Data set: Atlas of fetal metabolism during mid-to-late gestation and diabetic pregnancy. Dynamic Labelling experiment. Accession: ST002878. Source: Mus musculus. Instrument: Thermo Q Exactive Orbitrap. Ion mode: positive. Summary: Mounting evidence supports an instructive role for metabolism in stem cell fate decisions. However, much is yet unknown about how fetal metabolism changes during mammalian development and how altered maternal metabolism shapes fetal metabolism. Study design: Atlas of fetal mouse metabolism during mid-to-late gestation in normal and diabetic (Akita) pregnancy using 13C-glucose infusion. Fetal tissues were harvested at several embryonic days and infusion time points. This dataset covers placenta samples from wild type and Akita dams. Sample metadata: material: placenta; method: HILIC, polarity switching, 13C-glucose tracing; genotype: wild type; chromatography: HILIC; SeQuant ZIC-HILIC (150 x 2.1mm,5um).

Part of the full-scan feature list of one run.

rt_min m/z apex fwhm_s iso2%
6.30 160.1201 2.8e5 9 -
6.35 126.0219 5.8e7 12 4
6.35 251.0359 3.9e6 12 -
6.35 163.9772 3.2e6 12 -
6.35 108.0115 2.8e6 12 -
6.35 148.0036 1.5e6 15 -
6.35 185.9593 8.6e5 15 -
6.35 144.1018 7.2e5 12 -
6.35 127.0212 4.4e5 9 -
6.35 167.0479 3.8e5 12 -
6.35 451.9615 2.2e5 9 -
6.35 127.0192 2.0e5 15 -
6.39 212.0946 7.5e6 46 4
6.39 250.0503 4.4e6 15 8
6.39 201.9332 2.3e6 15 -
6.39 364.9032 6.1e5 15 -
6.39 113.1155 2.8e5 46 -
6.39 203.9317 2.8e5 12 -
6.39 348.9291 2.0e5 15 -
6.39 209.0682 1.5e5 9 -
6.44 276.1546 3.7e5 12 -
6.44 413.0203 2.5e5 9 -
6.44 257.8992 1.8e5 15 -
6.44 366.9009 1.7e5 15 -
6.44 241.9256 1.5e5 12 -
6.44 178.1069 9.5e4 19 -
6.44 87.0445 8.4e4 12 -
6.50 156.0766 1.0e7 16 -
6.50 118.0863 3.7e6 34 1
6.50 110.0714 2.8e6 16 -
6.50 113.1156 2.7e5 13 -
6.50 204.1226 1.9e5 32 -
6.50 114.0914 1.7e5 38 -
6.50 194.0322 1.1e5 13 -
6.50 157.0736 9.6e4 16 -
6.61 252.9503 1.6e5 13 -
6.66 176.1278 1.9e6 16 -
6.66 144.9272 2.5e5 102 -
6.71 348.0692 6.8e6 13 2
6.71 176.8749 4.0e6 19 -
6.71 160.9010 1.5e6 50 14
6.71 386.0249 1.3e6 13 7
6.71 559.1563 4.4e5 13 -
6.71 423.9806 4.4e5 13 14
6.71 136.0616 3.4e5 13 -
6.71 370.0511 2.1e5 13 -
6.71 461.9365 1.5e5 13 -
6.71 276.1904 1.4e5 13 -
6.71 408.0068 1.3e5 13 -
6.71 279.0468 1.2e5 19 -
6.77 133.0605 5.8e5 13 -
6.77 123.0552 3.9e5 10 -
6.77 208.9721 1.5e5 13 -
6.77 129.0659 1.3e5 16 -
6.77 171.0761 1.3e5 22 -
6.82 147.0761 1.5e7 19 1
6.82 130.0498 1.4e7 21 1
6.82 132.0654 3.0e6 16 1
6.82 185.0319 5.5e5 19 6
6.82 101.0712 5.2e5 19 -
6.82 222.9876 4.4e5 21 16
6.82 86.0605 1.5e5 22 -
6.82 260.9432 1.4e5 21 -
6.82 188.1026 1.3e5 16 -
6.82 148.0732 1.0e5 19 -
6.82 207.0138 1.0e5 16 -
6.82 169.0580 9.3e4 16 -
6.87 123.0553 1.2e6 21 -
6.87 664.1144 1.1e6 16 6
6.87 364.0628 5.6e5 12 -
6.87 290.0861 4.8e5 12 -
6.87 326.1071 3.9e5 12 -
6.87 332.5607 2.5e5 12 -
6.87 702.0702 2.4e5 16 12
6.87 402.0186 2.4e5 12 -
6.87 308.0968 2.3e5 12 -
6.87 147.0700 8.9e4 19 -
6.87 740.0258 8.5e4 16 -
6.92 94.9299 2.0e6 34 -
6.92 110.0272 5.2e5 15 -
6.92 96.9280 3.3e5 65 -
6.92 247.1394 1.4e5 15 -
6.97 176.8750 5.0e6 42 21
6.97 314.7864 2.2e5 46 -
6.97 232.8411 2.0e5 49 -
6.97 298.8125 1.6e5 56 -
6.97 216.8673 1.2e5 65 -
6.97 308.0896 1.2e5 15 -
7.02 104.1072 1.2e6 9 -
7.02 258.0980 2.0e5 18 -
7.07 258.1094 3.9e7 21 1
7.07 296.0651 1.1e7 18 7
7.07 148.0601 5.3e6 15 -
7.07 114.0662 9.3e5 9 -
7.07 223.9716 7.7e5 15 13
7.07 102.0552 5.9e5 15 -
7.07 261.9273 4.8e5 15 -
7.07 284.1055 2.3e5 21 -
7.07 207.9979 1.6e5 15 -
7.07 245.9534 1.6e5 15 -
